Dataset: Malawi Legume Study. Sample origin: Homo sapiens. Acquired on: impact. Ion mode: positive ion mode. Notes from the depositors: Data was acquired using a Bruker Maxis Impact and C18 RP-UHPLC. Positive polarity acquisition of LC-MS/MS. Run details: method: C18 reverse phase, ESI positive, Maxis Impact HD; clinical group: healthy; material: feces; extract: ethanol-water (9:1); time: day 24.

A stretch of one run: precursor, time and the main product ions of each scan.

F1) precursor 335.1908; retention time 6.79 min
+++ (> 30 %): 333.159 / 335.190 / 319.199 / 206.129 / 333.128 / 181.158
++ (5–30 %): 105.047 / 170.996 / 174.994 / 289.086 / 295.211 / 301.229 / 329.187 / 219.820 / 225.048 / 116.976 / 131.006 / 198.131 / 188.995 / 191.006 / 199.003 / 262.147 / 301.298 / 312.219 / 318.184 / 187.004 / 250.042 / 267.060 / 295.111 / 83.086 / 165.007 / 169.000 / 213.010 / 245.053 / 317.183 / 142.980

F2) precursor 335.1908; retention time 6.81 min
+++ (> 30 %): 335.188 / 333.145 / 215.023 / 166.008 / 204.037 / 155.990 / 255.185
++ (5–30 %): 130.995 / 318.090 / 207.105 / 207.046 / 172.968 / 184.990 / 198.041 / 131.084 / 144.996 / 187.006 / 315.896 / 81.071 / 241.053 / 213.041 / 213.078 / 281.093 / 320.254 / 333.334 / 228.125 / 301.101 / 330.269

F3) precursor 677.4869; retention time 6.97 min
+++ (> 30 %): 677.480
++ (5–30 %): 538.506 / 619.072 / 536.534 / 397.298 / 307.150 / 365.180 / 637.043 / 404.911 / 308.311 / 674.697 / 159.109 / 618.259 / 184.078 / 347.267 / 445.687 / 482.276 / 537.491 / 219.020 / 257.190 / 279.049 / 307.222 / 473.249 / 673.655 / 182.966 / 324.674 / 425.208 / 646.351 / 375.259 / 386.149 / 133.990 / 173.020 / 551.892 / 238.960 / 268.092 / 293.693

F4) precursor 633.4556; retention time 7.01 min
+++ (> 30 %): 633.453
+ (≤ 5 %): 194.931 / 197.048 / 517.279 / 274.099 / 343.120 / 249.060 / 304.078 / 631.643 / 368.205 / 369.296 / 173.060 / 345.139 / 277.136 / 299.198 / 371.197 / 421.790 / 422.710 / 628.568 / 239.005 / 311.294 / 313.061 / 367.203 / 382.168

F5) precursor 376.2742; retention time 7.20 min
+++ (> 30 %): 376.277 / 335.167
++ (5–30 %): 288.804 / 121.034 / 265.251 / 374.129 / 357.258 / 165.017 / 174.989 / 347.885 / 282.102 / 137.128 / 138.093 / 255.076 / 333.156 / 136.924 / 339.223 / 131.084 / 140.072 / 255.161 / 271.123 / 336.181 / 337.209 / 167.017 / 287.066 / 352.183 / 357.301 / 195.112 / 223.051 / 335.205 / 224.088 / 339.292 / 335.233 / 339.166 / 355.992

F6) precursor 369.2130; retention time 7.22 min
+++ (> 30 %): 369.214 / 237.241
++ (5–30 %): 269.104 / 367.140 / 293.919 / 97.106 / 193.078 / 192.032 / 273.134 / 353.314 / 312.090 / 168.046 / 334.172 / 351.162 / 361.214 / 243.204 / 289.977 / 299.244 / 299.282 / 367.317

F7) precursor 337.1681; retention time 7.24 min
+++ (> 30 %): 267.088 / 174.990 / 185.010 / 239.058 / 337.171 / 335.166 / 335.312 / 269.113 / 269.091 / 229.033 / 294.193 / 131.002 / 157.018 / 127.036 / 205.022 / 236.200 / 270.103 / 281.132 / 306.953 / 212.038 / 241.201
++ (5–30 %): 167.045 / 204.030 / 203.008 / 140.982 / 203.027 / 189.005 / 335.275 / 321.220 / 188.020 / 309.911 / 292.233 / 152.995 / 320.196 / 319.227 / 334.341

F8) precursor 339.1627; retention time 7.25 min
+++ (> 30 %): 337.106
++ (5–30 %): 339.161 / 203.020 / 337.207 / 313.135 / 328.661 / 215.004 / 292.267 / 157.030 / 267.086 / 215.021 / 167.036 / 191.007 / 197.065 / 111.116 / 207.011 / 201.027 / 136.969 / 165.089 / 271.048 / 172.950
+ (≤ 5 %): 189.004 / 239.048 / 245.951 / 167.003 / 132.992 / 144.996 / 199.996 / 287.160 / 337.060 / 337.307 / 185.007 / 225.049 / 273.100 / 143.107 / 216.015

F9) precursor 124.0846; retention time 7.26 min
+++ (> 30 %): 124.086
++ (5–30 %): 81.069 / 102.965

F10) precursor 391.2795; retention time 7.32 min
+++ (> 30 %): 391.284
++ (5–30 %): 377.329
+ (≤ 5 %): 363.183 / 380.743 / 237.029 / 360.412 / 145.059 / 353.195 / 193.043 / 251.050 / 386.772 / 347.309 / 389.264 / 86.097 / 278.048 / 184.081 / 155.010 / 163.000 / 149.095 / 350.276 / 389.154 / 177.014 / 343.212 / 118.916

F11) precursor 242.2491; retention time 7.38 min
+++ (> 30 %): 242.252
++ (5–30 %): 112.988 / 133.064 / 225.039 / 156.892 / 237.180 / 171.039 / 179.101 / 137.097 / 85.101 / 225.149 / 224.219 / 175.031 / 113.925

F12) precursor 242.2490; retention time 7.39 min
+++ (> 30 %): 242.250
++ (5–30 %): 224.242
+ (≤ 5 %): 121.109 / 213.009 / 95.082 / 85.100 / 149.132

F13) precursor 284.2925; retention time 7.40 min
+++ (> 30 %): 284.296
++ (5–30 %): 242.246 / 152.144 / 216.921 / 231.226 / 269.171 / 135.112 / 125.099 / 127.099 / 182.896 / 243.250 / 85.100 / 139.114 / 242.276 / 110.994 / 105.037 / 174.068 / 210.883 / 219.017 / 149.133 / 282.291

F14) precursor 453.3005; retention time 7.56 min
+++ (> 30 %): 453.302
++ (5–30 %): 140.070 / 451.330 / 173.058 / 451.164 / 451.194 / 282.293 / 83.021 / 383.315 / 450.314 / 366.821 / 177.072 / 141.126 / 278.100 / 313.261 / 99.079 / 179.108 / 450.986 / 450.368 / 436.236
+ (≤ 5 %): 438.415 / 429.205 / 409.187 / 435.198 / 436.282

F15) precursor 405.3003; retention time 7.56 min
+++ (> 30 %): 405.298
++ (5–30 %): 339.223 / 303.237 / 357.216 / 360.325
+ (≤ 5 %): 255.064 / 221.180 / 349.787 / 100.112 / 291.030 / 303.181 / 403.428 / 336.821 / 228.895 / 109.099 / 184.065 / 386.207 / 154.998 / 332.817 / 375.244 / 403.291 / 400.932 / 340.226

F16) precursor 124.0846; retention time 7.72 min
+++ (> 30 %): 124.087
+ (≤ 5 %): 83.052 / 97.964

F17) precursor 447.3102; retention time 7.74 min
+++ (> 30 %): 447.309
++ (5–30 %): 403.119 / 420.920 / 187.162 / 177.055 / 445.317 / 294.271 / 122.026 / 187.103 / 229.137 / 169.027 / 141.130 / 445.228 / 185.033 / 79.053 / 162.906 / 184.889 / 411.316 / 236.805 / 359.168 / 387.209

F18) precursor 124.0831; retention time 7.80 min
+++ (> 30 %): 124.086
++ (5–30 %): 109.035
+ (≤ 5 %): 116.970

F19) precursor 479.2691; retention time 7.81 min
+++ (> 30 %): 479.266
++ (5–30 %): 243.209 / 440.998 / 162.910 / 325.218 / 434.232 / 118.991 / 162.980 / 476.402 / 135.049 / 157.123 / 277.997 / 453.783 / 281.201 / 267.123 / 314.837 / 237.064 / 317.833 / 358.987 / 297.283 / 333.090 / 443.240

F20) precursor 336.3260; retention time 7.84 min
+++ (> 30 %): 336.331 / 109.101 / 319.294 / 184.174 / 139.088 / 95.085 / 139.148 / 142.125 / 165.037 / 147.100 / 86.093 / 111.112
++ (5–30 %): 80.946 / 154.119 / 85.064 / 321.316 / 84.086 / 191.158 / 240.193 / 158.094 / 163.146 / 237.222 / 193.195 / 201.162 / 221.201 / 121.065 / 139.116 / 206.186 / 189.159 / 205.196 / 280.266 / 97.101 / 317.303 / 125.091 / 321.014 / 184.880

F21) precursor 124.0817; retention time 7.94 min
+++ (> 30 %): 83.056

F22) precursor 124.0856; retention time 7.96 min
+++ (> 30 %): 124.087
+ (≤ 5 %): 116.971 / 83.059 / 115.969

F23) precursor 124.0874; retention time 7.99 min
+++ (> 30 %): 124.087
+ (≤ 5 %): 84.044

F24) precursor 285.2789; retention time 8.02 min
+++ (> 30 %): 285.281
++ (5–30 %): 139.108 / 85.100 / 90.978 / 281.901 / 107.081 / 228.894 / 123.118 / 97.102 / 127.149 / 149.134 / 83.046 / 135.118 / 89.046 / 95.087 / 194.859 / 80.946 / 153.132 / 145.089 / 215.197 / 235.903 / 86.097 / 157.110 / 115.963 / 122.104 / 136.104 / 243.911
+ (≤ 5 %): 83.085 / 216.916 / 267.277 / 111.113 / 212.879 / 204.886

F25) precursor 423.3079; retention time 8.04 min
+++ (> 30 %): 423.308 / 189.009
++ (5–30 %): 359.205 / 395.230 / 169.007 / 379.199 / 400.242 / 142.978 / 377.206 / 207.090 / 421.309 / 173.011 / 208.041 / 191.008 / 145.024 / 184.988 / 420.857 / 190.011 / 201.202 / 407.357 / 144.996 / 335.258 / 392.148 / 83.078 / 172.993 / 359.248 / 182.901 / 186.983 / 187.022 / 160.991 / 177.010 / 199.022 / 239.076 / 262.872 / 284.811 / 317.136

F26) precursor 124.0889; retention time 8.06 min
+++ (> 30 %): 124.086
+ (≤ 5 %): 106.841 / 118.767

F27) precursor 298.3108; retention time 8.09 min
+++ (> 30 %): 298.314
++ (5–30 %): 184.892 / 245.241 / 82.945 / 121.102 / 80.950 / 85.104 / 213.144 / 280.240 / 162.910 / 279.209 / 184.847 / 239.026 / 90.979 / 258.284 / 191.177 / 282.177

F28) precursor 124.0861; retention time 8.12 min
+++ (> 30 %): 124.086
+ (≤ 5 %): 101.949

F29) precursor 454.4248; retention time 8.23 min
+++ (> 30 %): 436.417 / 454.430 / 270.317 / 437.416
++ (5–30 %): 184.133 / 138.130 / 166.123 / 408.423 / 413.267 / 268.301 / 185.130 / 271.318 / 313.280 / 272.322 / 301.135
+ (≤ 5 %): 158.949 / 352.362 / 108.089 / 260.933 / 429.849 / 139.110 / 438.419 / 404.492 / 452.513 / 116.836 / 269.299 / 86.099 / 90.974 / 302.110 / 408.371 / 409.425 / 452.290 / 441.101 / 156.991 / 408.185 / 85.100

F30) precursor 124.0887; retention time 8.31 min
+++ (> 30 %): 124.087
+ (≤ 5 %): 107.061 / 116.972 / 115.907

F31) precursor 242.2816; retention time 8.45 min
+++ (> 30 %): 242.285
++ (5–30 %): 184.891 / 130.036 / 179.990 / 107.965
+ (≤ 5 %): 200.107 / 131.000 / 201.116 / 85.098

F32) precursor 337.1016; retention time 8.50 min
+++ (> 30 %): 337.104
++ (5–30 %): 80.949 / 184.894 / 264.897 / 335.276 / 178.921 / 244.853 / 294.151 / 321.258 / 304.309 / 257.129 / 174.983
+ (≤ 5 %): 197.064 / 169.030 / 335.162 / 277.165 / 167.913

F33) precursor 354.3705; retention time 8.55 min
+++ (> 30 %): 354.373
++ (5–30 %): 311.315 / 310.305 / 171.100 / 331.269 / 153.096 / 284.292 / 284.780 / 352.227 / 245.157 / 220.063 / 331.312 / 112.081 / 188.918 / 197.181 / 264.251 / 216.913 / 248.171 / 209.088 / 230.134 / 317.339
+ (≤ 5 %): 184.075 / 165.164 / 211.148 / 226.953

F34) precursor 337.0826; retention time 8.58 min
+++ (> 30 %): 138.101 / 279.226 / 100.078 / 169.035 / 170.028 / 335.180 / 295.109

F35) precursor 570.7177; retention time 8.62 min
+++ (> 30 %): 570.722 / 568.569
++ (5–30 %): 184.891 / 552.530 / 284.300 / 346.786 / 567.581 / 300.293 / 357.282 / 186.121 / 80.948 / 242.845 / 159.039 / 96.089 / 272.826 / 118.094 / 284.805 / 137.129 / 207.131 / 403.723 / 407.760 / 553.551 / 200.948 / 371.796 / 428.235 / 504.759 / 567.143

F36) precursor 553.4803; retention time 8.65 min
+++ (> 30 %): 550.632 / 551.631
++ (5–30 %): 298.345 / 216.918 / 245.230 / 233.175
+ (≤ 5 %): 255.226 / 189.163 / 197.159 / 264.240 / 162.904 / 184.893 / 424.745 / 534.389 / 264.270 / 551.555 / 190.903 / 534.529 / 80.946 / 121.102 / 447.726 / 125.132 / 238.226 / 317.104 / 139.147 / 254.996 / 142.940 / 236.927 / 147.114 / 550.514 / 551.321 / 211.178 / 263.231 / 299.269 / 117.088 / 197.112

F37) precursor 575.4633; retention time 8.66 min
+++ (> 30 %): 575.465
++ (5–30 %): 357.283 / 321.243 / 295.218 / 358.304
+ (≤ 5 %): 238.143 / 293.222 / 559.469 / 573.471 / 485.996 / 175.150 / 347.812 / 148.936 / 169.037 / 294.214 / 379.340 / 111.081 / 346.788 / 572.399 / 280.254 / 282.260 / 284.786 / 403.353 / 573.539 / 130.038 / 309.948 / 159.115 / 278.218 / 323.264 / 140.067 / 203.145 / 239.083 / 264.264 / 293.094 / 328.807 / 330.977

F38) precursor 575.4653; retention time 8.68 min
+++ (> 30 %): 575.464
++ (5–30 %): 573.491 / 573.450 / 321.238
+ (≤ 5 %): 572.409 / 505.448 / 573.383 / 370.811 / 536.040 / 572.053 / 80.948 / 319.174 / 322.240 / 200.954 / 269.011 / 159.120 / 189.161 / 295.242 / 572.545 / 140.074 / 258.106 / 527.009 / 392.910 / 411.446 / 93.067 / 184.886 / 264.266 / 157.120 / 187.094 / 252.275 / 293.200 / 161.126 / 188.906 / 371.651 / 458.661 / 504.434

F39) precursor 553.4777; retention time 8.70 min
+++ (> 30 %): 550.634 / 551.638
++ (5–30 %): 263.236 / 550.575 / 298.352 / 342.778 / 382.773 / 173.132 / 217.196 / 90.979 / 385.738 / 551.573 / 169.119 / 551.465 / 535.502 / 147.112 / 550.419 / 95.088 / 551.344 / 151.145 / 209.083 / 311.294 / 492.793 / 550.958 / 340.799 / 430.904 / 91.054 / 147.096 / 175.145 / 455.980 / 510.849
+ (≤ 5 %): 184.891 / 211.177 / 218.204 / 360.162 / 384.725

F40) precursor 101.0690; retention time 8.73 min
+++ (> 30 %): 101.070
++ (5–30 %): 100.110 / 100.074 / 101.113
